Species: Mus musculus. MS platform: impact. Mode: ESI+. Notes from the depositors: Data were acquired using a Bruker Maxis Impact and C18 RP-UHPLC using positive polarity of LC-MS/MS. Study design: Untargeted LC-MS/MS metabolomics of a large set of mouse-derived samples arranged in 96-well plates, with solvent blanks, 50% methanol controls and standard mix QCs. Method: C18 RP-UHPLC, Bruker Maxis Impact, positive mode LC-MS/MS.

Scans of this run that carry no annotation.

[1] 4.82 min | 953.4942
MAJOR: [159.0894 336.1337 274.1160 821.4078 319.1088 874.4425 551.2252 423.1642 708.3231 785.4310 246.1218 211.1435 242.1470 564.8020 187.1043 458.1866 621.3360 452.2831 953.4929 183.1482 216.0950 677.8878 822.4075 776.9264 785.9259 160.0937 869.4603 742.4184 678.3949 565.2967 741.9111]
MINOR: [709.3252 777.4172 869.9683 635.8476 311.1696]

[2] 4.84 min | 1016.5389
MAJOR: [635.8483 636.3481 636.8498 120.0798]
MINOR: [821.4146 642.8565 708.3298 637.3527 278.1476 296.1542 323.1701 395.2227 355.2589 649.3461 526.2651 762.4245 449.2323 643.3597 587.3230 909.4828 709.3876 909.1364 392.1899 640.3587 104.0529 234.1434 410.2051 948.5383 129.1004 587.8251 373.2688 908.7997 412.2150 709.8839 909.8122 377.2139]

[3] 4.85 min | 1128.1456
MAJOR: [1128.1460 374.2409 261.1578 794.4024 441.3042 233.1630 795.4065 665.3577 292.1248 537.3038 421.1697]
MINOR: [405.2087 211.1435 1094.6630 1103.6069 509.3079 375.2442 1013.0704 1069.6055 1012.5599 262.1596 681.3203 258.1073 898.5403 442.3062 534.2543 231.1675 766.4111 1013.5685 635.8456 1069.1029 666.3599 120.0800 277.1523 941.5308 990.5276]

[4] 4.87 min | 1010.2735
MAJOR: [640.3606 392.1899 323.1693 410.2000 641.3658 491.2567 635.8495 120.0803 821.4077 395.2257 526.2664 708.3279 187.1053 543.3067 393.1931 909.1392]
MINOR: [636.3524 295.1372 212.1362 231.1678 509.2679 296.1567 278.1470 909.7984 481.2757 909.4703 839.0921 195.1100 382.2067 367.2315 673.3289 571.2711 642.3692 458.1829 787.4297 709.3328]

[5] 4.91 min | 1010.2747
MAJOR: [640.3614 392.1878 323.1681 410.1993 641.3641 491.2593 120.0796 708.3260 821.4103 526.2611 395.2271 673.3337 295.1396 543.3097 393.1903 187.1043 226.1167]
MINOR: [159.1107 295.1739 411.2012 909.4708 324.1700 382.2027 458.1849 909.1343 367.2299 1007.5190 212.1353 571.2676 822.4126 492.2604 195.1105 674.3382 278.1466 313.1493 296.1580]

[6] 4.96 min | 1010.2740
MAJOR: [640.3610 392.1913 323.1696 641.3693 410.1986 491.2543 475.2193 300.1921 227.0997 583.3214 120.0795 340.1583 708.3232 187.1059 909.1209 395.2237 543.3093 393.1859]
MINOR: [638.3466 526.2681 821.4116 382.2057 909.4695 455.2597 673.3294 295.1361 278.1505 159.1097 463.2625 584.3195 326.1696 296.1573 492.2616 212.1367 509.2701 453.2440]

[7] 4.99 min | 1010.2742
MAJOR: [640.3613 392.1899 323.1690 410.1978 491.2552 120.0794 641.3604 583.3171 821.4085 526.2639 708.3262 395.2266]
MINOR: [300.1892 492.2590 642.3676 393.1927 475.2157 481.2709 201.1224 382.2038 226.1177 509.2696 394.2013 340.1583 463.2611 543.3025 212.1367 296.1541 324.1717 787.4318 295.1763 673.3356 104.0512 295.1404 909.1403 231.1681]

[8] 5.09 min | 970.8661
MAJOR: [231.1684 339.2003 211.1422 441.3038 656.3029 183.1478 219.0778 410.2369 344.1245 136.0746 169.1322 670.3869 916.4540 197.1268 292.1274 803.3708 557.3039 730.9479 783.4703 86.0964 731.4495 247.0725 258.1064 421.1685 615.8665 585.2662 457.2076 310.2103 921.5248 917.4587 324.2263 602.3209 657.3051 171.0752 461.2647 671.3902]

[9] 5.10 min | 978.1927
MAJOR: [231.1684 339.1998 219.0774 183.1479 211.1428 247.0728 344.1251 896.1692 171.0751 896.5048 895.8367 441.3030 410.2375 656.3009 896.8375 901.4882 86.0965 897.1793 613.3121 457.2067 901.1613 730.9508 136.0745 731.4504 613.8112 169.1314 585.2677 670.3876 952.0209 197.1262 916.4587 711.3731 557.3048 857.1463 819.4492 672.4077]

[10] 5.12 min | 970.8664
MAJOR: [339.2001 231.1684 211.1423 656.3025 183.1481 136.0747 441.3035 169.1323 219.0782 410.2375 344.1248 197.1268 292.1273 557.3035 670.3867 247.0722 916.4539 803.3694 86.0966 730.9476 783.4730 258.1064 421.1680 731.4474 615.8675 585.2672 457.2086 921.5248 310.2111 171.0749 324.2257 657.3055 917.4565 340.2027 671.3908 461.2614]

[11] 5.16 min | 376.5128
MAJOR: [356.2647 147.1168 248.1692 119.0847 214.1661 374.2751 212.1501 247.1660 133.1004 262.1861 148.1200 160.1185 145.1005 200.1517 188.1495]
MINOR: [186.1355 159.1169 246.1547 135.1166 105.0673 146.1039 211.1482 174.1344 134.1034 230.1579 260.1697 107.0845 261.1796 171.1161 120.0880 338.2549 162.1365 136.1198 121.1015 161.1310 131.0856]

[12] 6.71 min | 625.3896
MAJOR: [622.0250 623.0282]
MINOR: [540.0034 625.3889 477.9856]

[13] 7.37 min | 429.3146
MAJOR: [165.0901 429.3143]
MINOR: [166.0925 371.1802 137.0953 355.2155 373.2282 205.1232]

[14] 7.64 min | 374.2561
MAJOR: [337.2020 319.1920 149.0114 131.0000 167.0206 355.2147]
MINOR: [338.2021 81.0702 197.1199 263.2360 95.0851 223.0470 206.1220 356.2203 161.1337]

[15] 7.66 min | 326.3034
MAJOR: [186.2218 149.0200]

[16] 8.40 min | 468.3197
MAJOR: [468.3180 319.2592]
MINOR: [187.0351 172.0471 319.2227]

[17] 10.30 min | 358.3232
MAJOR: [219.1731 203.1421 220.1761 343.2985]
MINOR: [273.2191 205.1586 161.0952 245.1878 217.1595 315.2701]

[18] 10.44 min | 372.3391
MAJOR: [233.1892 217.1582 234.1940]
MINOR: [218.1647]

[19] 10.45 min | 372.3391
MAJOR: [233.1895 217.1574 234.1932]
MINOR: [177.1266 232.1828]

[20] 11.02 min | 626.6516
MAJOR: [623.0330 624.0320 190.9029]
MINOR: [625.0361 541.0103 478.9817 478.0011 476.9956]

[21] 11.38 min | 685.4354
MAJOR: [685.4348]
MINOR: [190.9032]
